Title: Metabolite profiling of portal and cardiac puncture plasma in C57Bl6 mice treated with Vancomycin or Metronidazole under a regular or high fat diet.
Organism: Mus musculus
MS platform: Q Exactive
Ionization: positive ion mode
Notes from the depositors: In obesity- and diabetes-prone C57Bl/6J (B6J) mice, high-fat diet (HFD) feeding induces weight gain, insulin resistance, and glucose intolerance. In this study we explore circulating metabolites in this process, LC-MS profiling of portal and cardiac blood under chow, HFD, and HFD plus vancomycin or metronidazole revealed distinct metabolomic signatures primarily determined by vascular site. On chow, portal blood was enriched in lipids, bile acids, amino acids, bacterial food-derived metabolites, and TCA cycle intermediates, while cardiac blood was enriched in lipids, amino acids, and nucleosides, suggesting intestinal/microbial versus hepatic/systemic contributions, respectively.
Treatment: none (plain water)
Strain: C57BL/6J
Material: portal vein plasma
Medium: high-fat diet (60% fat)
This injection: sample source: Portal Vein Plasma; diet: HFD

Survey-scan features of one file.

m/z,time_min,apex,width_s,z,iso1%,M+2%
387.081,6.34,2.0e5,6,-,-,-
388.130,6.34,1.7e5,2,-,-,-
173.164,6.34,1.6e6,3,1,10,-
239.147,6.34,5.1e5,5,-,-,-
631.408,6.34,2.3e5,2,-,-,-
300.199,6.34,2.2e5,4,-,-,-
331.121,6.34,2.2e5,2,-,-,-
256.174,6.34,2.1e5,2,-,-,-
117.138,6.34,1.7e5,2,-,-,-
195.122,6.34,1.1e6,16,1,11,-
151.096,6.34,6.3e5,12,-,-,-
132.101,6.34,5.3e5,3,-,-,-
477.307,6.34,4.5e5,5,-,-,-
143.154,6.34,3.5e5,9,-,-,-
135.101,6.34,2.9e5,10,-,-,-
424.272,6.34,2.7e5,3,-,-,-
141.065,6.34,2.2e5,3,-,-,-
667.436,6.34,1.9e5,2,-,-,-
605.919,6.35,2.8e5,2,2,78,-
100.075,6.35,2.4e5,5,-,-,-
116.106,6.35,2.1e5,3,-,-,-
87.055,6.35,2.1e5,4,-,-,-
327.065,6.35,2.3e6,4,1,11,-
136.111,6.35,2.1e6,3,1,9,-
173.200,6.35,2.5e5,6,-,-,-
166.085,6.35,1.9e5,2,-,-,-
196.153,6.35,1.9e5,4,-,-,-
423.268,6.36,1.2e6,3,-,-,-
349.119,6.36,2.8e5,3,-,-,-
90.976,6.36,1.9e5,2,-,-,-
476.304,6.36,2.1e6,4,-,-,-
81.017,6.36,1.8e6,7,-,-,-
438.295,6.36,4.2e5,3,-,-,-
103.053,6.36,3.3e5,1,-,-,-
75.099,6.36,2.6e5,4,-,-,-
588.355,6.36,1.9e5,5,-,-,-
255.078,6.37,3.0e5,3,-,-,-
360.147,6.37,2.1e5,4,-,-,-
653.421,6.37,2.1e5,2,-,-,-
561.327,6.38,6.6e5,6,-,-,-
80.020,6.38,2.9e5,11,-,-,-
178.104,6.38,2.8e5,3,-,-,-
365.103,6.38,2.2e5,4,-,-,-
500.272,6.38,2.2e5,3,-,-,-
150.127,6.38,1.2e6,4,1,15,-
175.086,6.38,1.0e6,3,1,7,-
481.259,6.38,3.6e5,2,-,-,-
202.035,6.38,2.7e5,4,-,-,-
173.077,6.38,2.6e5,7,-,-,-
455.331,6.38,2.5e5,3,1,19,-
230.063,6.38,2.2e5,6,-,-,-
344.225,6.38,1.8e5,2,-,-,-
221.090,6.38,7.3e5,3,1,16,-
391.281,6.38,2.8e5,3,-,-,-
544.166,6.38,2.1e5,4,-,-,-
560.324,6.39,2.1e6,6,-,-,-
606.136,6.39,1.1e6,4,-,-,-
565.279,6.39,8.4e5,5,1,26,-
205.047,6.39,7.7e5,2,-,-,-
296.093,6.39,5.8e5,3,-,-,-
83.060,6.39,4.9e5,9,-,-,-
191.081,6.39,3.7e5,3,-,-,-
206.054,6.39,2.9e5,4,-,-,-
79.018,6.39,2.2e5,5,-,-,-
111.091,6.39,1.8e5,7,-,-,-
114.091,6.39,1.8e5,4,-,-,-
244.082,6.39,1.5e6,4,-,-,-
265.080,6.39,2.2e5,3,-,-,-
717.458,6.39,1.7e5,2,-,-,-
502.290,6.40,2.7e6,3,1,30,-
121.064,6.40,1.0e6,4,1,15,-
426.082,6.40,4.7e5,4,-,-,-
504.304,6.40,4.4e5,3,-,-,-
227.055,6.40,3.9e5,4,-,-,-
607.140,6.40,3.8e5,3,-,-,-
217.103,6.40,2.9e5,6,-,-,-
427.074,6.40,2.5e5,5,-,-,-
220.062,6.40,2.2e5,3,-,-,-
261.129,6.40,2.1e5,4,-,-,-
604.642,6.40,1.9e5,2,-,-,-
626.122,6.41,8.1e5,3,-,-,-
138.091,6.41,6.3e5,3,-,-,-
615.131,6.41,3.1e5,1,2,57,-
115.122,6.41,1.9e5,2,-,-,-
103.053,6.41,4.2e5,3,-,-,-
425.078,6.42,2.1e6,4,-,-,-
258.191,6.42,2.9e5,3,-,-,-
120.047,6.42,1.8e5,2,-,-,-
480.306,6.42,2.5e6,3,1,25,-
627.124,6.42,2.8e5,3,-,-,-
514.610,6.42,2.7e5,4,-,-,-
244.226,6.42,2.6e5,3,-,-,-
653.923,6.42,2.1e5,2,-,-,-
648.375,6.42,2.1e5,4,-,-,-
193.096,6.42,2.0e5,4,-,-,-
512.464,6.42,2.9e5,2,-,-,-
128.081,6.42,2.5e5,3,-,-,-
246.015,6.43,1.3e6,6,1,5,-
123.091,6.43,2.4e5,9,-,-,-
114.091,6.43,1.9e5,2,-,-,-
